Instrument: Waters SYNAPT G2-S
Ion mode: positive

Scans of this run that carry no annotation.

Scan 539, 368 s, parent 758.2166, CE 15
147.0664 / 21.7
149.0447 / 7.8
207.0320 / 10.8
221.0853 / 32.8
266.9978 / 8.9
281.0508 / 100.0
282.0511 / 21.8
324.9864 / 7.5
326.9638 / 15.6
341.0156 / 44.4
342.0186 / 15.6
343.0121 / 9.0
355.0685 / 14.9
415.0353 / 8.8
416.0352 / 7.6
503.1068 / 11.8
504.1077 / 9.0
758.2130 / 8.4

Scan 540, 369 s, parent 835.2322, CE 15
147.0648 / 43.8
148.0657 / 20.4
221.0815 / 23.3
222.0845 / 16.6
266.9978 / 24.1
268.9981 / 19.7
281.0500 / 43.8
282.0513 / 30.3
283.0455 / 36.3
326.9687 / 21.2
341.0211 / 17.4
342.0165 / 17.3
355.0698 / 100.0
356.0670 / 22.8
357.0629 / 65.3
358.0681 / 17.1
417.0342 / 21.1
835.2338 / 33.2

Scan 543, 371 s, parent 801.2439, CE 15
161.7997 / 22.9
172.9754 / 18.2
180.2140 / 25.5
184.0698 / 22.6
227.1225 / 20.3
332.1869 / 100.0
353.7571 / 39.8
491.8554 / 20.3
515.0902 / 27.7
521.4688 / 19.5
530.2847 / 20.8
590.2802 / 27.7
603.5291 / 18.6
613.2224 / 23.8
618.7932 / 22.5
764.6145 / 23.4
787.4758 / 25.5
793.8970 / 32.9

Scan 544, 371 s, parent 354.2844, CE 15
103.0768 / 27.0
117.0718 / 25.4
222.9396 / 15.4
250.9696 / 16.9
254.1519 / 23.9
257.9700 / 19.2
261.1249 / 19.2
266.9992 / 100.0
267.9962 / 22.1
295.1083 / 36.9
299.8557 / 16.2
301.1292 / 28.5
324.9865 / 23.1
338.1585 / 18.5
338.3329 / 27.7
340.1853 / 38.9
341.0121 / 17.9
341.0196 / 51.4

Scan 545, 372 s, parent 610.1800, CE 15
147.0655 / 65.0
149.0463 / 20.0
221.0832 / 75.5
223.0843 / 22.7
265.0187 / 17.4
266.9975 / 84.1
267.9981 / 31.2
281.0491 / 100.0
282.0443 / 33.1
326.9666 / 20.0
355.0658 / 88.9
355.0730 / 86.4
356.0643 / 35.2
356.0704 / 43.2
357.0776 / 18.4
402.9816 / 22.5
415.0343 / 19.3
610.1766 / 40.1

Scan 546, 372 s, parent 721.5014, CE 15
135.1182 / 88.9
160.9010 / 84.1
215.1779 / 55.6
227.1998 / 60.3
301.2437 / 54.0
356.0433 / 65.1
369.2267 / 46.0
459.8107 / 74.6
491.2892 / 52.4
522.2542 / 76.2
532.1768 / 87.3
555.2272 / 76.2
596.8480 / 84.1
606.7119 / 100.0
627.5641 / 54.0
636.3129 / 60.3
695.5972 / 50.8
703.2186 / 47.6

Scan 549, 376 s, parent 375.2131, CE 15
124.1104 / 39.8
168.0460 / 52.9
173.7880 / 32.9
186.1179 / 38.6
221.8552 / 38.6
236.8235 / 34.3
248.1286 / 87.2
252.9632 / 45.7
256.0206 / 50.0
258.1793 / 61.4
284.2905 / 35.7
301.0085 / 44.3
301.1214 / 52.9
302.0710 / 34.3
324.9850 / 68.6
358.1123 / 35.7
359.9164 / 51.4
375.2079 / 100.0

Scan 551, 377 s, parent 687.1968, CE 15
147.0655 / 51.2
207.0313 / 26.0
221.0836 / 42.6
222.0837 / 29.2
266.9967 / 51.8
267.9997 / 23.8
326.9855 / 33.0
341.0162 / 100.0
342.0165 / 93.4
343.0083 / 35.9
343.0194 / 81.4
345.0145 / 37.8
355.0687 / 42.6
357.0728 / 26.5
386.9510 / 24.5
402.9748 / 25.1
431.0784 / 32.3
433.0795 / 25.3

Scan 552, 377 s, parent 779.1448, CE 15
114.8943 / 10.4
149.0276 / 11.0
244.8746 / 16.0
307.6734 / 9.4
441.2787 / 9.4
509.4537 / 17.6
522.4620 / 12.3
525.6545 / 12.6
535.4614 / 25.5
543.3267 / 11.6
585.5507 / 13.2
617.4514 / 9.4
666.8720 / 19.5
705.9712 / 14.8
709.4420 / 9.8
733.7622 / 10.4
755.0377 / 12.3
779.1475 / 100.0

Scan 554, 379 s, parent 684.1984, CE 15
147.0661 / 26.0
207.0320 / 24.4
221.0848 / 46.6
266.9995 / 24.9
281.0497 / 26.1
282.0518 / 22.5
324.9858 / 15.2
341.0163 / 100.0
342.0171 / 37.8
343.0159 / 21.4
355.0691 / 35.5
356.0707 / 16.2
357.0658 / 12.0
400.9813 / 15.9
429.0888 / 42.6
430.0889 / 26.5
431.0841 / 12.1
684.1986 / 20.0

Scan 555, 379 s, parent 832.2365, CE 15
147.0668 / 12.4
149.0441 / 10.6
207.0311 / 24.0
221.0840 / 41.5
222.0860 / 10.9
266.9984 / 26.8
281.0504 / 88.7
282.0494 / 13.7
341.0193 / 25.9
342.0207 / 7.1
355.0679 / 100.0
356.0683 / 38.2
357.0660 / 16.2
400.9788 / 10.3
401.9815 / 7.3
415.0389 / 10.5
429.0877 / 13.8
832.2333 / 17.0

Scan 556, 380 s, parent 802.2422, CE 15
139.9172 / 40.7
184.0751 / 28.9
235.1391 / 37.0
279.2088 / 26.7
299.0287 / 31.9
302.9113 / 42.2
347.1578 / 25.2
361.8849 / 65.2
387.6753 / 100.0
390.0052 / 39.3
391.7099 / 34.8
415.1920 / 38.5
486.9594 / 62.2
535.8461 / 40.7
589.4835 / 25.2
700.5538 / 38.5
707.4722 / 25.9
721.3544 / 34.1

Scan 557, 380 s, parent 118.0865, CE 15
105.2954 / 82.6
118.0868 / 100.0

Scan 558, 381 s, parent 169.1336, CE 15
100.1851 / 100.0
151.1209 / 12.3
152.0627 / 12.3

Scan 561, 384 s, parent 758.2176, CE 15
147.0661 / 23.5
207.0320 / 23.2
221.0830 / 33.9
266.9989 / 17.4
281.0503 / 100.0
282.0480 / 11.0
282.0540 / 10.4
283.0481 / 16.8
299.0618 / 13.4
326.9660 / 22.0
327.9648 / 9.7
341.0172 / 51.5
342.0167 / 12.7
355.0735 / 10.7
415.0343 / 17.0
429.0887 / 19.4
503.1009 / 13.2
758.2178 / 15.3

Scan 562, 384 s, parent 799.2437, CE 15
133.0864 / 55.7
135.0795 / 50.8
184.0684 / 53.2
184.0750 / 44.8
209.0252 / 47.5
297.2941 / 42.6
321.1036 / 50.8
367.3308 / 45.9
452.2375 / 73.8
493.3827 / 67.2
499.2367 / 54.1
648.2880 / 67.2
666.8650 / 45.9
672.1296 / 57.4
675.0556 / 67.2
685.8474 / 100.0
687.3798 / 55.7
757.9976 / 44.3

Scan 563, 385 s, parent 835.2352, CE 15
207.0321 / 24.7
209.0282 / 43.9
221.0835 / 65.8
227.0434 / 21.0
267.0000 / 22.5
281.0504 / 73.1
282.0533 / 20.1
283.0501 / 67.9
343.0128 / 32.3
355.0694 / 100.0
356.0614 / 19.4
356.0731 / 64.8
357.0643 / 75.1
357.0753 / 49.6
402.9772 / 24.6
416.0381 / 21.2
430.0964 / 18.7
538.9818 / 17.3

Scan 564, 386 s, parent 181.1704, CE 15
101.0089 / 14.0
112.0742 / 27.9
112.0821 / 13.7
116.9880 / 10.3
121.0279 / 12.9
125.0969 / 14.7
125.1103 / 11.0
151.0502 / 13.2
151.1304 / 20.6
151.9797 / 12.4
152.1204 / 14.7
164.0921 / 22.8
165.1358 / 100.0
166.0360 / 13.2
166.1430 / 11.0
171.0135 / 15.4
181.1688 / 69.1

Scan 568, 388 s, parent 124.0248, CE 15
108.9096 / 100.0

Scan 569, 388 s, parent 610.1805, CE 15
221.0845 / 35.0
250.9664 / 15.5
266.9958 / 19.8
267.0021 / 31.6
267.9994 / 24.0
268.9951 / 22.0
281.0501 / 33.1
282.0508 / 13.2
283.0529 / 18.9
340.0407 / 12.4
355.0628 / 33.9
355.0699 / 100.0
356.0628 / 18.0
357.0633 / 21.4
400.9820 / 30.6
402.9853 / 17.8
423.2882 / 15.9
560.6482 / 17.4

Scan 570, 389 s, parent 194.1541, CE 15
107.0481 / 36.0
117.9615 / 28.0
121.0760 / 48.0
122.0591 / 39.3
124.1128 / 36.0
131.0741 / 65.6
135.0462 / 66.0
136.0998 / 42.0
137.0815 / 31.9
137.0866 / 55.1
145.0893 / 45.7
164.1052 / 47.6
165.0995 / 30.0
165.1132 / 88.0
166.1564 / 94.0
167.1669 / 100.0
177.1189 / 44.0

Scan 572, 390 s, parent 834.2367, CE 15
207.0301 / 36.4
221.0845 / 85.8
222.0810 / 14.9
266.9958 / 22.6
267.0023 / 25.6
281.0512 / 100.0
282.0517 / 36.8
283.0466 / 14.5
341.0185 / 21.1
343.0182 / 17.6
355.0687 / 85.1
356.0696 / 88.5
357.0670 / 45.0
402.9832 / 15.8
415.0382 / 21.4
416.0366 / 15.5
430.0902 / 13.7
834.2334 / 17.4

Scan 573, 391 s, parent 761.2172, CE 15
147.0641 / 16.1
149.0464 / 17.3
207.0304 / 18.9
222.0871 / 12.5
223.0811 / 17.7
281.0498 / 100.0
282.0488 / 34.7
283.0495 / 53.9
284.0536 / 13.4
341.0126 / 32.6
342.0159 / 41.6
343.0160 / 51.2
344.0100 / 13.9
357.0711 / 30.7
417.0319 / 14.0
431.0849 / 20.0
506.1016 / 13.2
761.2092 / 29.0

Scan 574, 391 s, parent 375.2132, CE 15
120.0848 / 49.6
144.9308 / 34.8
147.9702 / 89.4
156.0823 / 51.5
216.0486 / 90.9
239.1281 / 77.3
272.7385 / 68.2
284.2610 / 62.1
295.1599 / 42.4
322.2679 / 42.4
326.9692 / 87.9
332.1904 / 34.8
332.9506 / 98.5
333.0917 / 37.9
333.1885 / 100.0
333.2390 / 63.6
334.6572 / 56.1
359.4055 / 74.2

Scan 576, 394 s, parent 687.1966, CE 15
147.0652 / 57.1
221.0848 / 47.5
267.9963 / 52.1
281.0503 / 41.4
283.0511 / 42.4
341.0131 / 56.5
341.0192 / 52.3
342.0186 / 88.0
343.0075 / 100.0
343.0165 / 62.1
344.0211 / 56.1
345.0117 / 53.5
355.0727 / 85.7
357.0667 / 73.5
402.9834 / 45.4
431.0806 / 62.1
431.0910 / 41.0
432.0881 / 38.4

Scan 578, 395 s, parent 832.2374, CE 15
147.0660 / 18.8
207.0320 / 14.0
221.0792 / 11.0
221.0847 / 28.9
266.9993 / 25.9
268.0002 / 4.9
281.0515 / 73.0
282.0510 / 18.1
326.9642 / 18.2
341.0172 / 22.0
355.0694 / 100.0
356.0696 / 34.3
357.0685 / 9.1
400.9816 / 11.2
415.0341 / 5.0
429.0900 / 12.0
503.1079 / 5.4
832.2388 / 9.3

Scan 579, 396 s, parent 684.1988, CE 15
147.0656 / 26.2
149.0445 / 10.5
207.0321 / 29.3
221.0847 / 33.0
222.0852 / 13.7
266.9994 / 29.2
281.0493 / 29.4
283.0488 / 12.5
324.9838 / 11.2
341.0166 / 100.0
342.0167 / 25.3
343.0150 / 21.8
355.0683 / 47.0
359.0287 / 11.6
400.9812 / 17.0
429.0844 / 42.1
430.0874 / 24.8
684.2039 / 11.2

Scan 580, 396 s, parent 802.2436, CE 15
184.1224 / 15.3
275.0367 / 21.0
283.2540 / 14.6
360.2716 / 12.2
394.9101 / 18.6
431.2925 / 100.0
436.7132 / 16.9
461.9586 / 12.2
480.7122 / 31.3
480.7244 / 14.7
528.4658 / 20.0
577.1198 / 15.6
604.6959 / 14.2
672.1582 / 12.5
674.4768 / 33.2
707.1843 / 18.0
713.4409 / 13.2
728.7451 / 16.3

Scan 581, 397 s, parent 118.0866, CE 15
118.0873 / 100.0

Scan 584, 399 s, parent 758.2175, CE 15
147.0660 / 26.5
149.0455 / 8.3
207.0328 / 14.6
221.0849 / 28.2
266.9980 / 9.2
281.0509 / 100.0
282.0511 / 29.4
283.0475 / 14.5
324.9855 / 7.3
326.9639 / 16.9
341.0178 / 39.9
343.0140 / 10.0
355.0699 / 15.7
415.0360 / 13.8
429.0889 / 17.6
430.0840 / 7.4
503.1003 / 6.6
758.2158 / 14.6

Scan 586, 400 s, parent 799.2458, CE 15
176.8779 / 69.7
280.7932 / 68.2
283.0481 / 68.2
356.0716 / 100.0
393.1175 / 68.2
509.7309 / 63.6
510.4119 / 66.7
550.5891 / 60.6
572.1900 / 77.3
573.2773 / 59.1
584.7715 / 69.7
590.3766 / 66.7
598.3495 / 59.1
684.4777 / 60.6
714.4602 / 65.1
721.6303 / 72.7
772.6396 / 56.1
779.5593 / 60.6

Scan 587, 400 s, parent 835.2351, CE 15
147.0671 / 41.2
207.0325 / 27.2
221.0838 / 69.2
222.0866 / 24.9
223.0809 / 29.7
267.0000 / 31.3
268.9950 / 29.9
281.0469 / 28.6
281.0519 / 55.5
282.0504 / 48.2
283.0468 / 55.4
341.0167 / 28.9
355.0671 / 100.0
356.0704 / 64.0
357.0625 / 42.2
357.0737 / 23.9
358.0688 / 33.9
835.2424 / 44.5

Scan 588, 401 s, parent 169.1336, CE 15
106.9400 / 29.2
157.0900 / 38.8
169.1336 / 100.0

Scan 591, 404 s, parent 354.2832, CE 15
103.0745 / 100.0
122.0819 / 23.3
144.9290 / 19.4
172.0373 / 23.9
178.9657 / 31.1
212.1445 / 27.2
213.2087 / 21.7
222.9344 / 30.6
230.1609 / 21.7
236.1068 / 21.7
240.9485 / 22.2
250.9663 / 67.8
258.2514 / 18.3
267.0003 / 75.0
269.2101 / 18.3
285.0054 / 24.4
324.9862 / 37.2
341.1972 / 38.9

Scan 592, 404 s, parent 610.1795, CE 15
105.0353 / 12.8
147.0667 / 30.2
221.0852 / 57.7
225.0469 / 9.6
239.0968 / 11.7
266.9989 / 85.9
267.1657 / 9.2
268.0002 / 18.3
268.9914 / 17.7
281.0499 / 26.7
282.0497 / 10.3
311.2869 / 12.5
326.9656 / 16.3
355.0665 / 100.0
356.0668 / 35.5
356.0732 / 17.0
357.0661 / 12.5
400.9810 / 17.8

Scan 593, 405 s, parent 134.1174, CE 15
103.1625 / 54.5
134.1158 / 100.0

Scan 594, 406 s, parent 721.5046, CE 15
112.0762 / 77.3
112.8934 / 83.0
176.8756 / 77.7
181.1005 / 58.5
305.9424 / 60.4
314.2821 / 75.5
375.7200 / 90.6
417.2855 / 73.6
426.1400 / 64.2
429.0865 / 77.3
432.8118 / 79.2
472.2778 / 60.4
508.2771 / 62.3
590.2982 / 88.7
612.8038 / 81.2
659.8798 / 100.0
688.9376 / 84.9
703.5610 / 60.5

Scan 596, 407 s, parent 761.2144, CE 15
147.0674 / 15.6
148.0640 / 14.4
221.0847 / 34.5
222.0869 / 25.9
268.9954 / 20.9
281.0490 / 100.0
282.0533 / 44.2
283.0453 / 51.9
283.0526 / 19.5
284.0469 / 27.5
341.0148 / 47.6
355.0684 / 16.4
356.0672 / 15.9
417.0321 / 18.4
430.0886 / 14.5
431.0861 / 16.5
505.1021 / 17.9
761.2114 / 17.1

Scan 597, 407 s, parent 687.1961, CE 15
147.0654 / 42.6
207.0306 / 49.0
209.0294 / 50.6
221.0836 / 61.7
222.0867 / 53.3
266.9982 / 36.2
283.0518 / 39.6
313.7867 / 27.5
341.0189 / 52.7
342.0174 / 44.7
343.0094 / 66.5
343.0175 / 85.4
344.0109 / 25.5
357.0629 / 43.7
430.0840 / 54.3
431.0840 / 100.0
432.0938 / 29.0
687.1910 / 31.7

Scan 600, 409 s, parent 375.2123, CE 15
157.1033 / 30.1
160.0980 / 100.0
176.8776 / 67.0
181.0891 / 31.1
206.0935 / 47.6
221.1297 / 26.2
250.9693 / 22.3
251.1148 / 30.1
258.9571 / 29.1
260.1472 / 23.3
266.0553 / 24.3
278.1645 / 22.3
316.2361 / 34.0
320.1296 / 23.3
324.9842 / 27.2
350.2673 / 42.7
357.6520 / 31.1
375.2135 / 40.8

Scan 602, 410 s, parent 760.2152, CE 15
147.0662 / 28.2
207.0304 / 24.7
221.0812 / 14.0
222.0827 / 13.2
266.9981 / 12.9
281.0498 / 100.0
282.0508 / 58.9
283.0478 / 32.3
294.7292 / 15.5
326.9648 / 16.8
341.0176 / 23.5
342.0160 / 26.9
343.0157 / 25.9
356.0678 / 14.1
429.0860 / 14.7
430.0885 / 15.8
504.1059 / 17.2
760.2166 / 23.4

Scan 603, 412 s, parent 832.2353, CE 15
147.0660 / 16.1
207.0320 / 21.9
221.0841 / 57.6
222.0871 / 10.2
266.9995 / 27.6
267.9994 / 7.7
281.0508 / 63.6
282.0507 / 27.6
283.0485 / 7.4
326.9650 / 11.5
341.0165 / 30.5
343.0146 / 8.9
355.0684 / 100.0
356.0692 / 35.1
357.0677 / 13.8
415.0358 / 17.7
429.0880 / 11.9
832.2335 / 19.7

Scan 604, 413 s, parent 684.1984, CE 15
147.0662 / 16.0
207.0317 / 26.0
221.0842 / 29.5
266.9983 / 29.7
281.0479 / 18.7
324.9838 / 8.1
341.0173 / 100.0
342.0173 / 16.7
343.0091 / 7.3
343.0168 / 11.5
355.0691 / 33.9
356.0643 / 7.7
356.0738 / 7.4
400.9864 / 7.5
429.0859 / 37.8
430.0837 / 13.4
431.0802 / 8.8
684.2025 / 19.7

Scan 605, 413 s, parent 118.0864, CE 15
117.0710 / 25.0
118.0839 / 100.0

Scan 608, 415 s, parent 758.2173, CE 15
147.0659 / 17.1
207.0323 / 15.1
221.0844 / 36.5
222.0854 / 9.5
266.9991 / 14.7
281.0501 / 100.0
282.0507 / 29.6
283.0483 / 13.7
326.9619 / 9.0
326.9688 / 8.6
341.0167 / 47.4
342.0166 / 9.5
343.0125 / 11.5
355.0693 / 16.1
415.0348 / 8.5
429.0864 / 15.8
503.1046 / 10.9
758.2170 / 14.3

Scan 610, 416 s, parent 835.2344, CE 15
147.0658 / 35.4
221.0837 / 79.0
223.0800 / 35.0
266.9992 / 22.5
268.9943 / 15.8
281.0513 / 96.3
282.0523 / 50.7
283.0490 / 42.2
341.0148 / 29.0
341.0232 / 18.2
355.0689 / 100.0
356.0644 / 24.3
356.0746 / 50.3
357.0653 / 67.1
357.0745 / 26.2
358.0683 / 24.4
400.9786 / 16.3
835.2336 / 29.4

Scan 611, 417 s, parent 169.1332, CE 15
105.0725 / 45.0
111.0927 / 71.4
111.0956 / 32.0
112.0961 / 100.0
113.0696 / 25.0
123.0535 / 64.9
133.0122 / 36.7
143.0703 / 60.0
150.0410 / 25.0

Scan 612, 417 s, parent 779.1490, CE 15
245.1283 / 13.3
259.1269 / 10.2
288.1431 / 12.6
297.0881 / 11.7
302.1335 / 19.3
306.1157 / 13.5
326.7682 / 10.8
576.4686 / 16.6
634.4073 / 10.5
662.1324 / 10.8
671.9691 / 13.0
702.7383 / 10.5
715.4360 / 14.2
747.4559 / 19.0
751.4109 / 11.1
752.4477 / 13.3
760.5991 / 10.8
779.1444 / 100.0

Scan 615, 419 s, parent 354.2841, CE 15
123.1175 / 43.7
127.1632 / 57.3
142.1247 / 34.0
161.1313 / 38.8
187.1437 / 33.0
203.1799 / 55.3
212.2013 / 49.5
243.1886 / 62.2
250.9688 / 100.0
266.9946 / 68.8
267.0037 / 84.2
271.0423 / 40.8
271.1240 / 87.4
295.1097 / 55.3
314.9262 / 49.5
327.1392 / 37.9
335.9266 / 43.7
337.1011 / 36.9

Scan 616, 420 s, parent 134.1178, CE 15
108.0529 / 100.0
123.9254 / 79.2
129.9905 / 79.2
134.1166 / 79.2

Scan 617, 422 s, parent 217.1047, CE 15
120.0819 / 22.3
123.0925 / 39.2
130.0651 / 16.9
132.0824 / 12.3
155.0267 / 34.6
159.0499 / 39.2
160.0617 / 19.2
163.0865 / 21.5
172.1154 / 28.5
176.1084 / 33.1
176.1445 / 20.8
179.0627 / 14.6
189.1208 / 14.6
193.0507 / 20.0
203.0932 / 27.7
203.1451 / 30.0
217.1077 / 100.0

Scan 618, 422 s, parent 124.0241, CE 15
109.0767 / 100.0

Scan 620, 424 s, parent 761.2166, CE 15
207.0316 / 16.8
221.0823 / 20.9
266.9988 / 15.0
281.0496 / 100.0
282.0522 / 44.1
283.0438 / 22.2
283.0520 / 38.3
326.9641 / 12.5
328.9598 / 13.1
341.0193 / 27.8
342.0135 / 12.5
343.0205 / 22.8
355.0661 / 14.0
429.0888 / 13.5
431.0860 / 24.1
432.0858 / 16.2
505.0979 / 13.1
761.2118 / 13.6

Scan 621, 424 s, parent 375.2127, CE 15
157.0762 / 24.8
175.0767 / 27.8
210.0462 / 25.6
212.1077 / 34.4
241.0781 / 35.2
250.1435 / 21.2
251.9611 / 50.5
253.1450 / 24.2
256.0886 / 51.3
282.7753 / 25.6
314.2478 / 29.3
315.1225 / 34.4
325.9935 / 20.5
326.9615 / 52.0
327.9579 / 24.9
356.8282 / 23.4
360.0321 / 23.4
375.2152 / 100.0

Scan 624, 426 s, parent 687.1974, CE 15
124.1104 / 15.2
147.0646 / 30.1
207.0322 / 21.7
209.0298 / 18.8
221.0822 / 55.5
223.0860 / 49.7
267.0018 / 27.3
267.9970 / 18.5
283.0492 / 27.0
341.0195 / 39.7
342.0104 / 19.1
342.0170 / 48.3
343.0094 / 44.0
343.0155 / 100.0
344.0150 / 50.8
357.0625 / 15.6
430.0891 / 39.0
431.0854 / 80.5

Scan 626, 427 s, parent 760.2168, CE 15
147.0658 / 24.1
207.0300 / 18.3
221.0832 / 26.4
266.9990 / 16.4
281.0497 / 100.0
282.0503 / 78.2
283.0474 / 47.1
326.9651 / 16.9
327.9648 / 13.5
341.0139 / 31.0
342.0161 / 36.8
343.0124 / 16.0
343.0194 / 13.4
355.0695 / 15.6
431.0852 / 9.5
503.1019 / 14.4
504.1028 / 11.6
760.2172 / 19.3

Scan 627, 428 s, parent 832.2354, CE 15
147.0663 / 11.8
207.0326 / 10.9
221.0839 / 39.5
266.9980 / 32.8
281.0506 / 53.5
282.0505 / 14.6
326.9662 / 8.9
341.0163 / 34.6
355.0688 / 100.0
356.0682 / 38.2
357.0653 / 6.4
357.0734 / 6.1
400.9873 / 15.1
415.0355 / 14.4
429.0902 / 8.3
503.1076 / 6.1
832.2273 / 7.2
832.2476 / 12.0

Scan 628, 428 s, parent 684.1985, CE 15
147.0657 / 15.5
207.0331 / 36.9
221.0851 / 38.4
222.0862 / 7.3
266.9989 / 22.5
281.0507 / 27.4
324.9817 / 8.9
341.0166 / 100.0
342.0158 / 33.3
343.0169 / 16.5
344.0125 / 7.3
355.0689 / 29.9
356.0685 / 22.0
400.9838 / 13.9
429.0863 / 61.8
430.0841 / 20.3
430.0930 / 7.3
684.1934 / 15.0

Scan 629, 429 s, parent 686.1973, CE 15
147.0645 / 24.4
207.0332 / 42.1
221.0823 / 43.7
221.0877 / 26.0
222.0848 / 38.6
266.9962 / 24.7
267.9948 / 23.4
268.0027 / 24.5
281.0485 / 45.9
341.0198 / 99.1
342.0164 / 92.9
343.0159 / 100.0
355.0688 / 43.9
356.0685 / 39.3
357.0694 / 26.3
429.0880 / 44.6
430.0887 / 55.4
431.0842 / 70.7

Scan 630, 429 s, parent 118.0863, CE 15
105.0465 / 72.8
113.7028 / 100.0

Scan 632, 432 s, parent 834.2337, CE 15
147.0654 / 31.6
149.0445 / 15.2
207.0306 / 16.1
221.0851 / 54.0
222.0844 / 29.4
266.9973 / 30.6
281.0493 / 87.7
282.0504 / 35.2
282.0576 / 13.4
283.0495 / 23.3
341.0185 / 15.9
355.0673 / 100.0
356.0699 / 62.3
357.0665 / 56.2
358.0617 / 15.1
358.0696 / 22.0
429.0845 / 14.0
834.2331 / 23.2

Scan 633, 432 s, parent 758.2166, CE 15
147.0658 / 22.9
149.0456 / 7.9
207.0322 / 16.4
221.0837 / 28.6
222.0818 / 7.9
266.9976 / 13.6
281.0502 / 100.0
282.0493 / 26.5
283.0497 / 9.2
326.9638 / 17.7
341.0157 / 44.7
342.0168 / 11.1
355.0682 / 22.4
415.0331 / 10.7
429.0918 / 9.4
503.1036 / 11.6
504.1014 / 9.3
758.2176 / 17.8

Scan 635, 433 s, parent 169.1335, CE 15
118.8456 / 100.0
126.0904 / 37.5
141.0532 / 89.6
156.0816 / 81.2
157.0844 / 58.3

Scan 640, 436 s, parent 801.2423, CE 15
160.9032 / 80.0
174.7894 / 48.8
184.0755 / 100.0
251.1646 / 70.0
321.1346 / 53.8
407.1295 / 98.7
409.7190 / 55.0
426.2560 / 56.2
436.4524 / 78.8
552.5828 / 82.5
566.7777 / 52.5
585.5430 / 57.5
586.5873 / 61.2
668.9102 / 61.2
691.6368 / 98.7
716.6078 / 62.5
722.3594 / 55.0
791.4894 / 61.2

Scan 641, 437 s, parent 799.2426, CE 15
133.0858 / 94.4
137.1343 / 62.9
225.1081 / 79.6
334.1932 / 87.1
364.7258 / 61.1
442.7025 / 94.4
482.4328 / 64.8
509.7321 / 66.7
518.1501 / 77.8
569.9692 / 59.3
577.6744 / 79.6
590.4183 / 77.8
619.4999 / 59.3
661.1044 / 75.9
726.3766 / 61.1
731.7660 / 100.0
735.3459 / 64.8
796.2006 / 62.9

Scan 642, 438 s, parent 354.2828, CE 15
103.0757 / 86.4
103.8981 / 15.4
156.9649 / 21.3
165.0302 / 17.7
179.1211 / 15.4
182.1835 / 17.2
215.9634 / 14.8
251.2183 / 18.9
252.9468 / 16.6
256.9605 / 24.9
266.9983 / 100.0
271.8848 / 20.7
281.1593 / 22.5
296.2998 / 15.4
324.9803 / 27.2
328.1193 / 18.3
339.1800 / 16.0
340.1951 / 27.2

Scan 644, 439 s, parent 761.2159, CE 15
147.0647 / 23.2
149.0430 / 26.1
207.0290 / 39.1
208.0302 / 25.6
221.0839 / 38.2
281.0497 / 90.1
282.0500 / 75.5
283.0495 / 100.0
325.9807 / 26.6
328.9615 / 50.7
341.0170 / 39.4
342.0186 / 67.4
343.0130 / 36.8
343.0210 / 57.2
357.0712 / 46.6
417.0351 / 26.6
611.0378 / 23.4
761.2175 / 31.3

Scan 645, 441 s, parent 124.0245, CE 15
124.0861 / 100.0

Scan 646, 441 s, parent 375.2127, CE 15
101.0583 / 45.8
126.0254 / 23.7
188.1282 / 23.7
204.0855 / 72.9
213.1375 / 50.8
218.1074 / 50.8
243.1495 / 59.3
254.9809 / 55.9
259.1843 / 33.9
266.1956 / 55.9
280.2184 / 79.6
282.2855 / 50.8
314.2415 / 100.0
317.1757 / 47.5
326.9654 / 66.1
330.3162 / 66.1
343.0155 / 47.5
348.3437 / 45.8

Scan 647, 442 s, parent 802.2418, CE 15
160.8983 / 56.6
228.1632 / 77.3
351.0779 / 47.2
427.7701 / 96.2
462.7390 / 49.0
504.4765 / 52.8
523.0269 / 54.7
535.4758 / 90.6
546.6240 / 49.0
608.0350 / 67.9
659.8237 / 50.9
660.9359 / 66.0
667.3909 / 49.0
696.7620 / 94.3
699.7844 / 66.0
747.5873 / 69.8
781.4562 / 71.7
796.7837 / 100.0

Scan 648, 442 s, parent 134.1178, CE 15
106.0681 / 100.0

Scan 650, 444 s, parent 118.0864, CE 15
100.9213 / 82.6
107.1310 / 31.9
109.0441 / 74.5
111.1170 / 52.8
112.9806 / 100.0
118.0826 / 74.5

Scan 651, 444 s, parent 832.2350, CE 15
147.0654 / 16.1
207.0319 / 21.6
221.0836 / 36.9
266.9986 / 34.9
281.0502 / 76.9
282.0510 / 41.7
285.0062 / 10.4
326.9669 / 18.7
341.0153 / 36.9
355.0675 / 100.0
356.0651 / 17.1
356.0753 / 10.8
357.0622 / 14.2
357.0707 / 13.5
415.0333 / 24.6
429.0860 / 9.3
430.0860 / 16.4
832.2303 / 16.1

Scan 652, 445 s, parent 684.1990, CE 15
147.0663 / 21.4
207.0321 / 41.7
221.0818 / 13.8
221.0869 / 17.7
222.0845 / 10.1
266.9978 / 33.3
281.0491 / 20.5
324.9867 / 18.6
341.0176 / 100.0
342.0141 / 13.9
342.0206 / 25.6
343.0137 / 9.4
355.0701 / 41.2
356.0713 / 14.6
429.0872 / 49.1
430.0876 / 19.0
431.0863 / 13.7
684.1921 / 9.9
